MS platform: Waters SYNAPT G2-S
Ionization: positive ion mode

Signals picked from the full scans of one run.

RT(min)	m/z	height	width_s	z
1.21	272.060	4.0e2	6	-
1.21	296.125	3.9e2	12	-
1.23	221.081	2.1e3	12	-
1.23	212.124	2.0e3	11	-
1.23	120.056	1.5e3	16	-
1.23	272.092	1.5e3	23	-
1.23	285.134	9.3e2	7	-
1.23	292.060	8.0e2	20	-
1.23	541.093	7.4e2	13	-
1.23	374.119	7.4e2	13	-
1.23	212.091	7.1e2	22	-
1.23	322.019	6.3e2	17	-
1.23	279.159	6.3e2	5	-
1.23	141.139	5.0e2	8	-
1.23	285.075	4.7e2	6	-
1.23	244.096	4.0e2	7	-
1.25	284.091	1.7e3	16	-
1.25	267.077	1.6e3	16	-
1.25	194.117	1.2e3	15	-
1.25	242.102	1.2e3	18	-
1.25	134.071	1.0e3	14	-
1.25	455.065	1.0e3	14	-
1.25	200.105	8.9e2	13	-
1.25	439.098	8.0e2	7	-
1.25	315.104	7.2e2	21	-
1.25	275.125	6.7e2	19	-
1.25	435.093	6.6e2	21	-
1.25	331.125	6.5e2	7	-
1.25	383.130	6.0e2	20	-
1.25	298.100	5.6e2	7	-
1.25	176.042	5.3e2	7	-
1.25	288.120	5.0e2	11	-
1.25	415.133	3.9e2	6	-
1.27	137.060	1.7e3	16	-
1.27	355.099	1.5e3	18	-
1.27	411.195	1.3e3	10	-
1.27	455.071	1.2e3	9	-
1.27	367.157	9.2e2	50	-
1.27	410.184	9.2e2	14	-
1.27	228.101	8.5e2	32	-
1.27	309.109	8.4e2	21	-
1.27	200.091	7.3e2	15	-
1.27	265.124	5.4e2	15	-
1.27	275.091	5.4e2	15	-
1.27	441.114	4.8e2	11	-
1.27	168.077	4.6e2	22	-
1.27	110.071	4.0e2	10	-
1.28	305.086	1.8e3	16	-
1.28	226.068	1.6e3	19	-
1.28	295.151	1.2e3	23	-
1.28	226.107	8.6e2	26	-
1.28	248.102	8.3e2	8	-
1.28	195.076	8.1e2	26	-
1.28	256.115	7.9e2	21	-
1.28	270.094	7.6e2	14	-
1.28	306.132	6.8e2	28	-
1.28	373.182	6.7e2	18	-
1.28	345.130	6.6e2	7	-
1.28	263.095	6.5e2	9	-
1.28	230.093	6.1e2	9	-
1.28	323.109	5.9e2	17	-
1.28	323.183	5.2e2	23	-
1.28	111.044	4.9e2	9	-
1.28	232.028	4.8e2	16	-
1.28	307.151	4.5e2	16	-
1.28	445.112	4.2e2	14	-
1.30	321.059	2.1e3	11	1
1.30	253.120	1.9e3	23	-
1.30	270.076	1.6e3	20	-
1.30	324.059	1.5e3	10	-
1.30	329.156	1.4e3	19	-
1.30	301.125	1.3e3	11	-
1.30	297.167	1.2e3	13	-
1.30	397.146	1.1e3	14	-
1.30	216.063	1.1e3	14	-
1.30	413.120	1.0e3	9	-
1.30	427.172	9.8e2	21	-
1.30	280.094	9.6e2	22	-
1.30	557.068	9.4e2	18	-
1.30	283.123	9.3e2	27	-
1.30	249.126	8.5e2	21	-
1.30	157.098	8.4e2	20	-
1.30	309.166	8.2e2	14	-
1.30	238.141	7.5e2	14	-
1.30	271.047	7.1e2	10	-
1.30	219.114	6.8e2	14	-
1.30	336.105	6.4e2	18	-
1.30	308.086	6.3e2	14	-
1.30	214.107	6.3e2	37	-
1.30	211.107	6.2e2	11	-
1.30	231.170	5.7e2	27	-
1.30	350.122	5.5e2	15	-
1.30	443.152	5.1e2	8	-
1.30	245.126	5.0e2	12	-
1.30	152.082	4.8e2	16	-
1.30	234.084	4.8e2	16	-
1.30	192.065	4.6e2	10	-
1.30	328.211	4.6e2	7	-
1.30	261.097	4.5e2	5	-
1.30	260.113	4.5e2	10	-
1.30	229.156	4.4e2	9	-
1.30	214.143	4.3e2	13	-
1.30	425.212	4.2e2	10	-
1.30	319.103	4.0e2	7	-
1.30	292.117	3.8e2	10	-
1.32	238.105	2.1e3	10	-
1.32	155.082	2.0e3	14	-
1.32	255.075	1.7e3	12	-
1.32	156.084	1.4e3	6	-
1.32	122.024	1.3e3	16	-
1.32	257.112	1.3e3	9	-
1.32	417.133	1.1e3	6	-
1.32	210.076	1.1e3	8	-
1.32	197.102	1.1e3	12	-
1.32	439.192	1.1e3	21	-
1.32	170.093	1.0e3	19	-
1.32	279.156	9.7e2	22	-
1.32	190.122	9.6e2	33	-
1.32	239.103	8.8e2	19	-
1.32	409.160	8.2e2	12	-
1.32	240.086	7.2e2	19	-
1.32	227.102	7.1e2	17	-
1.32	205.099	7.0e2	23	-
1.32	295.162	6.9e2	8	-
1.32	186.088	6.8e2	11	-
1.32	173.093	6.3e2	14	-
1.32	337.162	6.0e2	16	-
1.32	211.131	5.9e2	18	-
1.32	223.093	5.6e2	10	-
1.32	284.149	5.6e2	35	-
1.32	294.137	5.5e2	10	-
1.32	272.112	5.5e2	7	-
1.32	319.151	5.3e2	20	-
1.32	291.121	5.2e2	17	-
1.32	280.117	5.1e2	11	-
1.32	383.150	4.8e2	13	-
1.32	195.101	4.8e2	7	-
1.32	201.125	4.8e2	11	-
1.32	134.027	4.7e2	26	-
1.32	247.110	4.6e2	9	-
1.32	298.147	4.4e2	10	-
1.32	222.112	4.4e2	14	-
1.32	279.120	4.3e2	7	-
1.32	207.101	4.2e2	8	-
1.32	341.140	4.2e2	6	-
1.33	119.035	1.9e3	8	-
1.33	234.151	1.7e3	11	1
1.33	447.092	1.4e3	13	-
1.33	455.166	1.3e3	16	-
1.33	212.128	1.2e3	9	-
1.33	180.088	1.1e3	22	-
1.33	233.092	1.0e3	17	-
1.33	409.164	9.0e2	8	-
1.33	249.109	8.9e2	9	-
1.33	283.107	8.9e2	16	-
1.33	164.070	8.5e2	23	-
1.33	229.120	8.4e2	23	-
1.33	138.055	8.2e2	14	-
1.33	273.094	8.2e2	18	-
1.33	123.079	7.8e2	17	-
1.33	246.112	7.7e2	26	-
1.33	301.212	7.3e2	26	-
1.33	520.118	6.5e2	8	-
1.33	405.132	6.4e2	22	-
1.33	128.082	6.3e2	16	-
1.33	224.060	6.3e2	21	-
1.33	423.139	6.3e2	8	-
1.33	345.151	6.2e2	14	-
1.33	416.262	5.7e2	28	-
1.33	236.090	5.4e2	8	-
1.33	486.502	5.4e2	23	-
1.33	226.180	5.3e2	10	-
1.33	283.075	5.0e2	28	-
1.33	263.098	4.9e2	17	-
1.33	203.109	4.8e2	12	-
1.33	373.242	4.7e2	29	-
1.33	125.096	4.7e2	17	-
1.33	177.138	4.6e2	5	-
1.33	244.154	4.4e2	9	-
1.33	256.153	4.1e2	8	-
1.33	407.146	4.1e2	7	-
1.33	212.165	4.0e2	12	-
1.33	258.078	3.8e2	12	-
1.35	130.086	1.6e3	23	-
1.35	244.118	1.4e3	21	-
1.35	397.163	1.2e3	12	-
1.35	180.138	1.1e3	10	-
1.35	222.019	9.1e2	6	-
1.35	279.093	7.9e2	48	-
1.35	249.133	7.6e2	38	-
1.35	344.152	7.3e2	11	-
1.35	131.086	6.7e2	15	-
1.35	395.150	5.8e2	11	-
1.35	151.112	5.7e2	23	-
1.35	206.046	5.6e2	6	-
1.35	148.076	5.5e2	10	-
1.35	398.252	5.2e2	17	-
1.35	207.137	5.1e2	15	-
1.35	384.273	4.2e2	10	-
1.38	361.365	2.0e3	76	-
1.38	143.082	1.1e3	16	-
1.38	305.302	1.1e3	23	-
1.38	159.008	1.1e3	11	-
1.38	143.030	7.3e2	15	-
1.38	154.062	6.1e2	13	-
1.38	195.149	5.4e2	13	-
1.38	240.268	5.3e2	34	-
1.38	131.069	5.0e2	24	-
1.38	146.082	4.7e2	11	-
1.38	355.046	4.2e2	9	-
1.40	172.133	9.2e2	5	-
1.40	253.157	8.3e2	8	-
1.40	189.127	5.8e2	9	-
1.40	128.071	5.0e2	11	-
1.40	219.137	4.6e2	5	-
1.41	284.331	1.5e3	39	-
1.41	178.123	9.1e2	10	-
1.41	235.135	5.5e2	5	-
1.41	522.352	4.6e2	8	-
1.45	192.138	6.5e2	7	-
1.45	181.134	4.9e2	14	-
1.45	309.147	3.8e2	7	-
1.47	151.123	1.4e3	9	-
1.47	207.149	1.1e3	6	-
1.47	127.123	5.5e2	7	-
1.48	520.338	1.2e3	10	-
1.48	334.336	6.0e2	11	-
1.48	289.046	4.0e2	24	-
1.50	496.338	1.8e3	7	1
1.50	163.123	1.1e3	4	-
1.50	207.116	5.5e2	6	-
1.50	178.051	4.5e2	14	-
1.50	122.048	4.3e2	18	-
1.52	167.071	5.9e2	4	-
1.52	193.133	4.1e2	18	-
1.53	208.064	8.3e2	25	-
1.53	200.106	4.7e2	6	-
1.53	189.078	4.1e2	11	-
1.53	143.089	4.0e2	20	-
1.57	210.185	1.5e3	5	-
1.57	337.114	4.1e2	7	-
1.59	137.108	8.9e2	6	-
1.59	482.360	7.2e2	6	-
1.60	146.118	7.9e2	6	-
1.60	149.108	4.3e2	6	-
1.62	127.039	2.0e3	26	-
1.62	212.034	8.3e2	21	-
1.62	106.029	5.0e2	16	-
1.62	297.122	3.9e2	19	-
1.65	170.117	5.7e2	6	-
1.68	138.050	4.0e2	13	-
1.70	410.178	4.7e2	7	-
1.70	371.167	4.4e2	23	-
1.72	104.107	2.0e3	24	-
1.72	152.107	1.4e3	21	-
1.72	177.102	8.2e2	6	-
1.72	116.107	7.5e2	6	-
1.72	136.049	7.5e2	21	-
1.72	167.069	6.7e2	11	-
1.73	300.215	1.1e3	7	-
1.75	115.063	7.2e2	21	-
1.75	368.162	3.9e2	12	-
1.77	178.134	6.1e2	8	-
1.77	154.098	5.7e2	7	-
1.77	410.182	4.9e2	7	-
1.79	169.134	1.3e3	7	-
1.79	125.071	4.9e2	9	-
1.80	237.124	6.3e2	7	-
1.80	141.102	5.7e2	20	-
1.80	143.082	3.9e2	14	-
1.82	258.108	1.6e3	7	-
1.82	184.133	1.1e3	5	-
1.82	170.082	6.0e2	9	-
1.82	211.144	4.2e2	11	-
1.84	298.201	1.5e3	6	1
1.84	213.123	1.0e3	10	-
1.84	229.118	6.4e2	10	-
1.84	259.078	5.5e2	11	-
1.84	163.044	4.2e2	15	-
1.84	686.198	4.2e2	13	-
1.85	180.149	1.1e3	6	-
1.85	151.075	1.0e3	9	-
1.85	226.082	8.1e2	18	-
1.85	269.074	7.5e2	7	-
1.85	216.102	7.0e2	7	-
1.85	222.045	4.2e2	8	-
1.85	164.118	4.1e2	12	-
1.87	148.076	1.2e3	8	-
1.87	209.129	7.7e2	10	-
1.87	137.060	6.9e2	19	-
1.87	197.128	6.0e2	8	-
1.87	372.241	4.8e2	13	-
1.87	222.112	4.7e2	17	-
1.87	272.063	4.4e2	17	-
1.87	167.056	4.3e2	12	-
1.87	147.080	4.0e2	21	-
1.87	251.090	3.9e2	24	-
1.89	124.051	9.6e2	20	-
1.89	215.103	8.6e2	11	-
1.89	209.127	8.1e2	12	-
1.89	154.072	7.7e2	9	-
1.89	190.061	7.4e2	10	-
1.89	190.123	7.4e2	18	-
1.89	252.121	7.0e2	10	-
1.89	253.157	6.7e2	10	-
1.89	162.091	5.7e2	12	-
1.89	760.219	5.5e2	16	-
1.89	356.241	5.3e2	11	-
1.89	383.111	4.8e2	11	-
1.89	238.105	4.5e2	16	-
1.89	309.146	4.3e2	7	-
1.89	240.123	4.3e2	16	-
1.89	110.035	3.8e2	26	-
1.92	251.138	1.5e3	32	1
1.92	170.092	1.2e3	10	-
1.92	152.057	1.1e3	26	-
1.92	219.113	1.1e3	24	-
1.92	364.022	7.8e2	10	-
1.92	319.126	7.7e2	11	-
1.92	350.123	7.7e2	12	-
1.92	243.100	7.1e2	15	-
1.92	121.040	6.7e2	14	-
1.92	283.110	6.3e2	13	-
1.92	231.141	6.2e2	16	-
1.92	120.045	5.8e2	14	-
1.92	228.123	5.5e2	10	-
1.92	122.024	5.3e2	16	-
1.92	254.101	4.9e2	8	-
1.92	170.117	4.7e2	11	-
1.92	245.094	4.6e2	14	-
1.92	209.093	4.4e2	15	-
1.92	217.123	4.3e2	7	-
1.92	248.111	4.0e2	10	-
1.92	116.049	3.8e2	12	-
1.93	301.212	7.5e2	15	-
1.93	194.081	7.1e2	15	-
1.93	238.144	7.1e2	12	-
1.93	240.159	7.1e2	10	-
1.93	186.058	6.7e2	31	-
1.93	212.091	6.6e2	15	-
1.93	257.046	6.4e2	7	-
1.93	163.112	6.3e2	16	-
1.93	436.158	5.1e2	32	-
1.93	197.092	5.0e2	14	-
1.93	229.098	4.7e2	17	-
1.93	299.160	4.4e2	16	-
1.93	610.187	4.1e2	10	-
1.93	214.107	3.9e2	16	-
1.93	268.154	3.8e2	27	-
1.95	257.030	1.9e3	20	-
1.95	115.087	1.4e3	5	-
1.95	200.091	8.3e2	25	-
1.95	159.019	6.1e2	18	-
1.95	151.087	5.5e2	24	-
1.95	223.144	4.9e2	13	-
1.95	208.071	4.8e2	11	-
1.97	180.088	1.6e3	23	-
1.97	374.253	1.1e3	21	-
1.97	372.236	9.8e2	15	-
1.97	202.107	9.6e2	13	-
1.97	271.092	9.4e2	18	-
1.97	182.081	8.5e2	11	-
1.97	275.109	8.4e2	15	-
1.97	138.091	8.0e2	31	-
1.97	178.025	7.4e2	9	-
1.97	368.169	6.3e2	6	-
1.97	246.133	5.9e2	13	-
1.97	686.200	5.2e2	17	1
1.97	832.237	5.1e2	22	-
1.97	265.154	5.1e2	16	-
1.97	248.115	4.4e2	8	-
1.97	324.153	4.1e2	22	-
1.97	328.211	4.1e2	17	-
1.97	260.185	4.0e2	12	-
1.97	203.109	3.8e2	10	-
1.99	230.138	1.9e3	13	-
1.99	179.081	1.5e3	12	-
1.99	227.102	1.4e3	10	-
1.99	134.096	1.0e3	28	-
1.99	212.128	7.2e2	13	-
1.99	151.097	6.4e2	8	-
1.99	165.102	5.9e2	16	-
1.99	123.080	5.1e2	27	-
1.99	185.092	4.7e2	22	-
1.99	225.125	4.5e2	16	-
1.99	110.060	4.4e2	13	-
1.99	209.102	4.4e2	15	-
1.99	611.184	4.2e2	18	-
1.99	168.065	4.2e2	29	-
1.99	250.144	3.8e2	21	-
2.00	192.102	1.4e3	25	-
2.00	156.065	9.9e2	6	-
2.00	226.038	9.6e2	27	-
2.00	758.218	9.3e2	18	1
2.00	128.070	7.6e2	31	-
2.00	514.534	6.5e2	11	-
2.00	133.032	6.5e2	22	-
2.00	196.997	6.1e2	17	-
2.00	218.138	5.9e2	11	-
2.00	174.091	5.0e2	33	-
